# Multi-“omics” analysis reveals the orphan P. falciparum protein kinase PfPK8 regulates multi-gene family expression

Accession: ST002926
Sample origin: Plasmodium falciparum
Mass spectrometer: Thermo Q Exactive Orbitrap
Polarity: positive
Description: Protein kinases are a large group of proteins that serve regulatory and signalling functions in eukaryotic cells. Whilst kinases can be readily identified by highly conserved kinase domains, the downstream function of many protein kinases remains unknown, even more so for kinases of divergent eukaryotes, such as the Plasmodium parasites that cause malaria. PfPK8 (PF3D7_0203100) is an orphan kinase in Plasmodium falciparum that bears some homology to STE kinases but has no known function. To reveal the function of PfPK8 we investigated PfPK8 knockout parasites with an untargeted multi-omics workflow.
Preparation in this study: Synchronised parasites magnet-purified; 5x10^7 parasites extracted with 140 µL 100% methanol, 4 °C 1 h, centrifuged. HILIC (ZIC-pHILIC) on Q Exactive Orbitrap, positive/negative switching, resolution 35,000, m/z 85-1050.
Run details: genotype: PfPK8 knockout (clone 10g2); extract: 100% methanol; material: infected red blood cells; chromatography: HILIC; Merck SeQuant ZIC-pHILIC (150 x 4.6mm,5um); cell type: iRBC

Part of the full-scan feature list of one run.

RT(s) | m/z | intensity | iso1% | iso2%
377 | 899.788 | 7.3e5 | - | -
377 | 90.409 | 4.6e5 | - | -
377 | 1132.308 | 4.5e5 | - | -
377 | 87.847 | 4.4e5 | - | -
377 | 217.107 | 3.7e5 | - | -
377 | 701.557 | 1.5e5 | - | -
378 | 87.400 | 1.4e6 | - | -
378 | 87.511 | 7.1e5 | - | -
378 | 86.066 | 6.0e5 | - | -
378 | 759.627 | 4.3e5 | - | -
378 | 260.149 | 4.1e5 | - | -
378 | 401.341 | 1.6e5 | - | -
378 | 189.123 | 1.5e5 | - | -
378 | 90.066 | 1.4e5 | - | -
381 | 759.502 | 2.0e5 | - | -
382 | 87.621 | 8.7e5 | - | -
383 | 195.122 | 7.2e5 | - | -
383 | 302.150 | 4.5e5 | - | -
383 | 274.274 | 4.1e5 | - | -
383 | 168.123 | 3.7e5 | - | -
383 | 663.574 | 1.8e5 | - | -
384 | 214.090 | 3.9e5 | - | -
384 | 213.098 | 3.6e5 | - | -
384 | 835.605 | 3.1e5 | - | -
384 | 104.070 | 3.0e5 | - | -
384 | 724.525 | 1.8e5 | - | -
384 | 166.049 | 1.4e5 | - | -
384 | 453.343 | 1.4e5 | - | -
385 | 90.409 | 5.2e5 | - | -
385 | 632.525 | 1.8e5 | - | -
386 | 530.282 | 2.8e5 | - | -
387 | 792.634 | 6.1e5 | - | -
387 | 776.550 | 2.6e5 | - | -
388 | 760.469 | 7.7e5 | - | -
388 | 87.176 | 3.9e5 | - | -
388 | 385.190 | 3.2e5 | - | -
388 | 624.557 | 3.1e5 | - | -
389 | 418.201 | 6.8e5 | - | -
389 | 836.542 | 4.1e5 | - | -
389 | 1058.290 | 1.9e5 | - | -
389 | 827.701 | 1.6e5 | - | -
390 | 314.280 | 1.1e6 | 16 | -
390 | 358.368 | 2.2e5 | - | -
390 | 840.571 | 1.9e5 | - | -
390 | 116.070 | 1.3e5 | - | -
390 | 896.769 | 9.9e5 | - | -
390 | 847.757 | 5.2e5 | - | -
390 | 862.787 | 4.8e5 | - | -
390 | 87.846 | 3.9e5 | - | -
392 | 130.049 | 2.0e5 | - | -
394 | 171.101 | 3.7e5 | - | -
394 | 739.509 | 3.1e5 | - | -
394 | 166.049 | 1.4e5 | - | -
394 | 313.249 | 1.3e5 | - | -
395 | 615.572 | 1.4e5 | - | -
396 | 822.753 | 7.9e5 | - | -
396 | 706.595 | 1.7e5 | - | -
397 | 1056.294 | 7.0e5 | - | -
397 | 863.790 | 3.1e5 | - | -
397 | 835.603 | 1.5e5 | - | -
398 | 877.803 | 1.3e6 | 55 | 22
398 | 728.522 | 4.5e5 | - | -
398 | 87.846 | 4.4e5 | - | -
398 | 836.769 | 4.0e5 | - | -
398 | 845.741 | 3.6e5 | - | -
398 | 908.260 | 2.8e5 | - | -
399 | 900.799 | 1.4e6 | 56 | -
399 | 922.784 | 6.1e5 | 56 | -
399 | 87.511 | 5.4e5 | - | -
399 | 90.520 | 3.5e5 | - | -
399 | 643.603 | 3.0e5 | - | -
399 | 983.278 | 2.9e5 | - | -
399 | 288.289 | 2.7e5 | - | -
400 | 1203.336 | 5.9e5 | - | -
400 | 894.753 | 4.4e5 | 70 | -
400 | 362.217 | 3.1e5 | - | -
400 | 798.599 | 2.7e5 | - | -
402 | 90.744 | 2.3e5 | - | -
403 | 840.570 | 3.0e5 | - | -
403 | 906.259 | 2.6e5 | - | -
404 | 188.128 | 1.5e5 | - | -
405 | 90.409 | 6.2e5 | - | -
405 | 90.633 | 5.0e5 | - | -
405 | 86.066 | 4.2e5 | - | -
405 | 868.738 | 3.8e5 | - | -
405 | 302.305 | 3.5e5 | - | -
405 | 650.642 | 3.2e5 | - | -
405 | 950.816 | 3.0e5 | - | -
405 | 1206.326 | 3.0e5 | - | -
405 | 858.755 | 3.0e5 | - | -
405 | 250.188 | 1.6e5 | - | -
406 | 812.544 | 1.3e6 | 54 | -
406 | 930.607 | 1.4e5 | - | -
407 | 823.758 | 4.3e5 | - | -
407 | 179.106 | 3.6e5 | - | -
407 | 948.802 | 1.4e5 | - | -
407 | 840.705 | 1.3e5 | - | -
408 | 846.754 | 9.4e5 | - | -
408 | 810.527 | 3.9e5 | 43 | -
408 | 864.799 | 3.7e5 | - | -
408 | 787.541 | 3.1e5 | - | -
408 | 705.525 | 5.0e5 | - | -
408 | 888.801 | 2.5e5 | - | -
409 | 87.735 | 1.1e6 | - | -
409 | 870.754 | 9.0e5 | 60 | -
409 | 146.980 | 4.7e5 | - | -
409 | 198.148 | 3.3e5 | - | -
409 | 87.847 | 3.2e5 | - | -
409 | 87.511 | 3.0e5 | - | -
409 | 87.839 | 2.9e5 | - | -
409 | 921.772 | 2.9e5 | - | -
409 | 87.175 | 2.1e5 | - | -
409 | 800.612 | 2.0e5 | - | -
409 | 607.558 | 1.4e5 | - | -
410 | 837.547 | 4.7e5 | - | -
410 | 926.813 | 4.2e5 | - | -
410 | 860.769 | 3.8e5 | - | -
410 | 784.517 | 2.0e5 | - | -
411 | 902.815 | 1.1e6 | - | -
411 | 849.773 | 9.1e5 | - | -
411 | 284.222 | 3.0e5 | - | -
412 | 731.541 | 4.5e5 | - | -
412 | 239.149 | 1.3e5 | - | -
413 | 87.400 | 6.6e5 | - | -
413 | 786.530 | 6.0e5 | - | -
413 | 530.282 | 2.8e5 | - | -
413 | 852.791 | 2.7e5 | - | -
413 | 834.753 | 2.5e5 | - | -
414 | 850.784 | 1.3e6 | - | -
414 | 789.551 | 8.4e5 | - | -
414 | 855.578 | 5.1e5 | - | -
414 | 820.738 | 3.8e5 | 78 | -
415 | 290.159 | 3.4e5 | - | -
415 | 829.713 | 3.2e5 | - | -
415 | 177.090 | 2.5e5 | - | -
415 | 185.128 | 2.2e5 | - | -
415 | 813.765 | 1.5e5 | - | -
416 | 924.800 | 8.0e5 | 54 | -
416 | 920.768 | 3.5e5 | - | -
416 | 90.744 | 2.8e5 | - | -
417 | 268.190 | 7.1e5 | - | -
417 | 903.819 | 5.6e5 | - | -
417 | 845.740 | 3.5e5 | - | -
417 | 815.566 | 2.9e5 | - | -
417 | 168.123 | 2.5e5 | - | -
417 | 130.966 | 2.4e5 | - | -
417 | 227.127 | 1.4e5 | - | -
417 | 453.344 | 1.3e5 | - | -
418 | 274.274 | 1.2e6 | - | -
418 | 838.556 | 6.8e5 | 54 | -
418 | 691.510 | 4.4e5 | - | -
418 | 927.818 | 2.4e5 | - | -
418 | 888.800 | 2.4e5 | - | -
418 | 260.149 | 2.3e5 | - | -
418 | 735.641 | 1.3e5 | - | -
420 | 930.607 | 2.7e5 | - | -
423 | 90.409 | 7.2e5 | - | -
423 | 90.633 | 5.6e5 | - | -
423 | 87.839 | 3.1e5 | - | -
423 | 87.846 | 2.2e5 | - | -
423 | 87.951 | 1.9e5 | - | -
423 | 884.769 | 1.7e5 | - | -
424 | 195.122 | 6.7e5 | - | -
424 | 897.772 | 6.7e5 | - | -
424 | 188.128 | 2.4e5 | - | -
424 | 948.798 | 2.3e5 | - | -
424 | 275.277 | 2.2e5 | - | -
424 | 104.070 | 2.2e5 | - | -
424 | 950.816 | 1.4e5 | - | -
424 | 239.149 | 1.3e5 | - | -
424 | 615.404 | 1.3e5 | - | -
425 | 130.159 | 1.3e6 | 8 | -
425 | 763.532 | 5.7e5 | - | -
425 | 161.096 | 3.8e5 | - | -
425 | 177.127 | 3.5e5 | - | -
425 | 334.185 | 3.3e5 | - | -
425 | 179.106 | 2.9e5 | - | -
425 | 130.049 | 2.1e5 | - | -
425 | 213.159 | 1.9e5 | - | -
425 | 817.643 | 1.3e5 | - | -
426 | 87.735 | 8.4e5 | - | -
426 | 866.582 | 3.9e5 | - | -
426 | 578.522 | 3.6e5 | - | -
427 | 906.604 | 1.9e5 | - | -
427 | 575.502 | 1.8e5 | - | -
427 | 98.067 | 1.7e5 | - | -
430 | 821.741 | 2.2e5 | - | -
430 | 276.144 | 2.1e5 | - | -
430 | 879.579 | 1.9e5 | - | -
430 | 276.181 | 1.9e5 | - | -
431 | 834.601 | 1.6e5 | - | -
432 | 851.788 | 6.9e5 | - | -
433 | 90.409 | 8.6e5 | - | -
433 | 603.534 | 4.7e5 | - | -
433 | 1132.313 | 2.2e5 | - | -
434 | 606.552 | 5.7e5 | - | -
434 | 904.828 | 4.8e5 | - | -
434 | 776.546 | 4.1e5 | - | -
434 | 904.589 | 2.7e5 | - | -
434 | 678.507 | 2.4e5 | - | -
434 | 611.543 | 2.1e5 | - | -
434 | 852.562 | 1.9e5 | - | -
434 | 336.200 | 1.9e5 | - | -
435 | 875.789 | 1.4e6 | - | -
435 | 854.575 | 1.0e6 | - | -
435 | 881.593 | 5.0e5 | - | -
435 | 87.839 | 3.6e5 | - | -
435 | 787.526 | 3.2e5 | - | -
435 | 864.799 | 3.0e5 | - | -
435 | 879.818 | 2.5e5 | - | -
435 | 890.812 | 1.9e5 | - | -
436 | 886.784 | 1.9e5 | - | -
436 | 722.557 | 1.8e5 | - | -
436 | 930.606 | 1.6e5 | - | -
437 | 200.200 | 2.6e5 | - | -
437 | 262.164 | 2.5e5 | - | -
437 | 635.544 | 1.7e5 | - | -
438 | 168.122 | 2.9e5 | - | -
438 | 863.565 | 2.5e5 | - | -
438 | 87.847 | 2.2e5 | - | -
438 | 87.951 | 1.9e5 | - | -
439 | 219.133 | 1.3e5 | - | -
439 | 192.138 | 2.9e5 | - | -
439 | 530.282 | 2.5e5 | - | -
440 | 868.737 | 2.3e5 | - | -
440 | 476.250 | 1.6e5 | - | -
441 | 90.409 | 1.3e6 | - | -
441 | 90.633 | 1.0e6 | - | -
441 | 90.520 | 6.9e5 | - | -
441 | 87.839 | 3.8e5 | - | -
441 | 300.277 | 1.7e5 | - | -
442 | 87.624 | 1.2e6 | - | -
442 | 90.744 | 5.4e5 | - | -
442 | 87.400 | 2.7e5 | - | -
442 | 662.571 | 1.9e5 | - | -
443 | 605.548 | 1.3e6 | - | -
443 | 762.530 | 1.1e6 | - | -
443 | 880.591 | 1.0e6 | - | -
443 | 865.579 | 7.0e5 | - | -
443 | 884.612 | 5.5e5 | - | -
443 | 290.159 | 3.3e5 | - | -
443 | 906.605 | 2.0e5 | - | -
443 | 607.559 | 1.8e5 | - | -
443 | 856.582 | 1.7e5 | - | -
443 | 784.514 | 1.7e5 | - | -
443 | 950.815 | 1.7e5 | - | -
443 | 1057.295 | 1.6e5 | - | -
443 | 90.185 | 1.3e5 | - | -
444 | 843.729 | 1.2e6 | - | -
444 | 692.521 | 7.8e5 | - | -
444 | 151.096 | 6.9e5 | - | -
444 | 144.138 | 4.6e5 | - | -
444 | 172.169 | 3.3e5 | - | -
444 | 250.188 | 2.2e5 | - | -
444 | 166.050 | 1.9e5 | - | -
444 | 101.071 | 1.6e5 | - | -
444 | 87.847 | 1.4e5 | - | -
444 | 861.773 | 1.4e5 | - | -
445 | 814.558 | 6.3e5 | - | -
445 | 87.518 | 3.3e5 | - | -
445 | 276.195 | 2.7e5 | - | -
445 | 868.591 | 2.1e5 | - | -
445 | 591.532 | 2.0e5 | - | -
448 | 348.201 | 1.5e5 | - | -
449 | 90.185 | 2.0e5 | - | -
449 | 604.538 | 1.9e5 | - | -
450 | 844.736 | 7.2e5 | - | -
450 | 87.400 | 2.3e5 | - | -
450 | 905.835 | 2.2e5 | - | -
450 | 87.630 | 1.7e5 | - | -
450 | 837.617 | 1.6e5 | - | -
451 | 144.982 | 9.5e5 | - | -
452 | 90.744 | 6.9e5 | - | -
452 | 815.567 | 2.9e5 | - | -
452 | 177.054 | 2.0e5 | - | -
452 | 203.419 | 1.8e5 | 43 | -
453 | 90.520 | 8.0e5 | - | -
453 | 829.714 | 5.8e5 | 76 | -
453 | 223.096 | 4.6e5 | - | -
453 | 251.164 | 2.5e5 | - | -
453 | 232.154 | 2.1e5 | - | -
453 | 206.138 | 1.5e5 | - | -
454 | 90.633 | 1.2e6 | - | -
454 | 827.700 | 6.3e5 | - | -
454 | 839.699 | 6.2e5 | - | -
454 | 803.693 | 2.5e5 | - | -
454 | 809.653 | 2.4e5 | - | -
454 | 304.175 | 2.3e5 | - | -
454 | 90.185 | 2.2e5 | - | -
455 | 87.518 | 4.6e5 | - | -
455 | 130.966 | 2.9e5 | - | -
455 | 774.657 | 1.8e5 | - | -
456 | 195.065 | 5.7e5 | - | -
456 | 234.133 | 2.8e5 | - | -
456 | 158.154 | 1.6e5 | - | -
456 | 139.075 | 1.6e5 | - | -
457 | 757.622 | 4.1e5 | 43 | -
457 | 171.101 | 3.0e5 | - | -
457 | 328.259 | 2.4e5 | - | -
457 | 207.124 | 2.0e5 | - | -
457 | 285.254 | 1.5e5 | - | -
457 | 300.201 | 1.4e5 | - | -
457 | 1132.313 | 1.4e5 | - | -
458 | 734.622 | 5.4e5 | 26 | -
458 | 828.702 | 3.7e5 | - | -
458 | 336.201 | 2.7e5 | - | -
458 | 437.410 | 2.4e5 | - | -
458 | 204.123 | 2.2e5 | - | -
458 | 188.128 | 2.2e5 | - | -
458 | 787.539 | 1.8e5 | - | -
458 | 215.128 | 1.7e5 | - | -
458 | 292.175 | 1.7e5 | - | -
458 | 115.075 | 1.7e5 | - | -
458 | 235.913 | 1.6e5 | - | -
459 | 217.107 | 3.6e5 | - | -
459 | 155.106 | 2.7e5 | - | -
459 | 233.915 | 2.2e5 | - | -
459 | 157.086 | 2.0e5 | - | -
459 | 114.091 | 1.9e5 | - | -
459 | 276.144 | 1.9e5 | - | -
460 | 799.668 | 1.2e6 | 47 | -
460 | 90.521 | 8.8e5 | - | -
460 | 718.590 | 4.4e5 | 39 | -
460 | 313.249 | 3.8e5 | - | -
460 | 318.191 | 3.7e5 | - | -
460 | 334.186 | 3.6e5 | - | -
460 | 378.212 | 3.5e5 | - | -
460 | 840.702 | 3.1e5 | - | -
460 | 87.630 | 2.4e5 | - | -
460 | 184.066 | 2.2e5 | - | -
460 | 393.311 | 1.9e5 | - | -
460 | 90.856 | 1.6e5 | - | -
461 | 149.023 | 1.2e6 | - | -
461 | 87.518 | 4.9e5 | - | -
461 | 90.185 | 2.4e5 | - | -
461 | 246.133 | 2.2e5 | - | -
461 | 362.217 | 2.2e5 | - | -
461 | 256.165 | 2.2e5 | - | -
461 | 715.573 | 2.1e5 | - | -
461 | 239.149 | 2.0e5 | - | -
461 | 123.100 | 1.9e5 | - | -
461 | 262.165 | 1.9e5 | - | -
462 | 802.690 | 8.9e5 | - | -
462 | 169.086 | 5.6e5 | - | -
462 | 773.652 | 5.1e5 | - | -
462 | 129.102 | 3.9e5 | - | -
462 | 312.217 | 3.6e5 | - | -
462 | 173.117 | 2.9e5 | - | -
462 | 211.133 | 2.9e5 | - | -
462 | 184.075 | 2.8e5 | - | -
462 | 123.080 | 2.7e5 | - | -
462 | 201.112 | 2.6e5 | - | -
462 | 348.202 | 2.4e5 | - | -
462 | 175.892 | 2.3e5 | - | -
462 | 371.363 | 2.1e5 | - | -
463 | 717.590 | 1.2e6 | - | -
463 | 218.139 | 6.2e5 | - | -
463 | 183.101 | 3.2e5 | - | -
463 | 230.175 | 2.7e5 | - | -
463 | 783.638 | 2.6e5 | - | -
463 | 276.181 | 2.4e5 | - | -
463 | 745.620 | 2.2e5 | - | -
463 | 170.154 | 2.1e5 | - | -
463 | 282.279 | 2.0e5 | - | -
463 | 747.627 | 1.4e5 | - | -
464 | 195.149 | 1.4e6 | - | -
464 | 198.149 | 1.2e6 | - | -
464 | 195.123 | 8.8e5 | - | -
464 | 389.290 | 5.8e5 | - | -
464 | 213.160 | 5.7e5 | - | -
464 | 244.191 | 5.1e5 | - | -
464 | 189.113 | 5.0e5 | - | -
464 | 151.032 | 4.5e5 | - | -
464 | 369.239 | 4.0e5 | - | -
464 | 96.811 | 3.0e5 | - | -
464 | 221.175 | 2.7e5 | - | -
465 | 428.373 | 1.4e6 | - | -
465 | 334.260 | 7.5e5 | - | -
465 | 138.091 | 7.1e5 | - | -
465 | 274.165 | 5.6e5 | - | -
465 | 314.244 | 5.0e5 | - | -
465 | 426.357 | 4.7e5 | - | -
465 | 250.119 | 4.3e5 | - | -
465 | 212.149 | 3.7e5 | - | -
466 | 656.417 | 1.0e6 | - | -
466 | 508.376 | 9.7e5 | - | -
466 | 422.409 | 9.6e5 | - | -
466 | 473.334 | 9.2e5 | - | -
466 | 618.362 | 8.3e5 | - | -
466 | 396.395 | 7.4e5 | - | -
466 | 555.411 | 6.6e5 | - | -
466 | 649.911 | 6.5e5 | - | -
467 | 113.334 | 1.4e6 | - | -
467 | 355.063 | 1.4e6 | - | -
467 | 482.324 | 1.4e6 | - | -
467 | 439.327 | 1.3e6 | - | -
467 | 482.360 | 1.3e6 | - | -
467 | 124.087 | 1.2e6 | - | -
467 | 480.309 | 1.2e6 | - | -
467 | 701.494 | 1.2e6 | 32 | -
